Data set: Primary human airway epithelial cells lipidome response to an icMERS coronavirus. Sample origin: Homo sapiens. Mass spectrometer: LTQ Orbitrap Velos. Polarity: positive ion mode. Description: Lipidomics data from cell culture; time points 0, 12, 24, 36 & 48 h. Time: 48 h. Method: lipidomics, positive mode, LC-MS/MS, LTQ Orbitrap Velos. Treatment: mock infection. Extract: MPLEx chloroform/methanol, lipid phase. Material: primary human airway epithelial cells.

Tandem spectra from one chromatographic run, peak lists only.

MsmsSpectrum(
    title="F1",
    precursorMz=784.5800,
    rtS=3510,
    peaks=[
    (184.0981, 71),
    (600.6125, 16),
    (601.6119, 11),
    (643.6654, 13),
    (723.6841, 11),
    (724.6034, 100),
    (725.5798, 73),
    (726.6085, 5)
]
)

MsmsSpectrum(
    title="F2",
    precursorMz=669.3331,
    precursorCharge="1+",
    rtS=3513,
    peaks=[
    (277.2979, 9),
    (295.3030, 96),
    (340.0499, 35),
    (651.0536, 12),
    (652.3173, 100)
]
)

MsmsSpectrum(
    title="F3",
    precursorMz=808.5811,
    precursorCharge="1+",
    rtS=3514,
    peaks=[
    (146.9816, 100),
    (184.0731, 5),
    (265.2522, 4),
    (467.2529, 6),
    (603.5345, 42),
    (625.5164, 75),
    (749.5080, 17),
    (808.5820, 7)
]
)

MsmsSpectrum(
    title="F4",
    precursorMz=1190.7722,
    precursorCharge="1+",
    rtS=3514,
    peaks=[
    (1028.8816, 100),
    (1029.8846, 30)
]
)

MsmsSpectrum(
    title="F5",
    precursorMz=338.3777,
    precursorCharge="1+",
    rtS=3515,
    peaks=[
    (112.1205, 4),
    (149.1957, 5),
    (187.1794, 5),
    (195.1180, 4),
    (226.2390, 12),
    (239.1642, 4),
    (254.2983, 4),
    (259.2427, 5),
    (267.1619, 4),
    (268.2038, 4),
    (278.1746, 8),
    (283.0080, 6),
    (302.3047, 7),
    (303.3206, 40),
    (320.3130, 58),
    (321.3027, 100)
]
)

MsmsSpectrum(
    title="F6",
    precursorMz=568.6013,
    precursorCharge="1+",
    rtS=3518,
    peaks=[
    (296.3456, 9),
    (312.3800, 10),
    (532.6509, 7),
    (549.6786, 18),
    (550.6868, 100),
    (551.7059, 36)
]
)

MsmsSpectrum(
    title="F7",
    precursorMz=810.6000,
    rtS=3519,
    peaks=[
    (184.0563, 35),
    (627.5849, 15),
    (750.6403, 15),
    (751.6188, 100)
]
)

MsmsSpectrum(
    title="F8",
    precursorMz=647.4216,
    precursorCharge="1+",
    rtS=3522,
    peaks=[
    (479.2337, 29),
    (535.2958, 65),
    (591.3588, 100),
    (647.4219, 86)
]
)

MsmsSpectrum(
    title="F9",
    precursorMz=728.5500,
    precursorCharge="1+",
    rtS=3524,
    peaks=[
    (339.2904, 13),
    (363.3309, 16),
    (364.3103, 97),
    (365.2907, 100),
    (366.2547, 36),
    (390.2711, 48),
    (391.2733, 8),
    (392.3170, 4),
    (587.6160, 16),
    (709.6343, 13),
    (710.6147, 32)
]
)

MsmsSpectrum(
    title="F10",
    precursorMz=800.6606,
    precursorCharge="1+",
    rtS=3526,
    peaks=[
    (184.0282, 50),
    (184.9814, 5),
    (615.6102, 7),
    (617.6628, 4),
    (638.7603, 77),
    (659.6332, 19),
    (740.6705, 9),
    (741.6117, 100),
    (742.7325, 8),
    (757.6791, 8),
    (782.8009, 27),
    (783.7029, 4)
]
)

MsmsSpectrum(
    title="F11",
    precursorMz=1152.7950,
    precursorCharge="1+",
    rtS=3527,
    peaks=[
    (311.3846, 19),
    (341.1399, 13),
    (434.3890, 11),
    (475.9070, 16),
    (548.4316, 35),
    (565.3127, 10),
    (585.2171, 19),
    (645.8802, 52),
    (664.6464, 17),
    (665.8734, 34),
    (666.7683, 78),
    (715.8410, 13),
    (767.7246, 18),
    (829.4097, 55),
    (870.3270, 56),
    (972.8927, 29),
    (988.9087, 25),
    (990.5312, 100),
    (1066.7440, 48),
    (1093.0972, 35),
    (1117.1964, 27),
    (1135.2474, 31)
]
)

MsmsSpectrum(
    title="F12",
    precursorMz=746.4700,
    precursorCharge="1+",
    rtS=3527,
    peaks=[
    (184.0969, 19),
    (603.6771, 11),
    (604.6942, 17),
    (605.6091, 100)
]
)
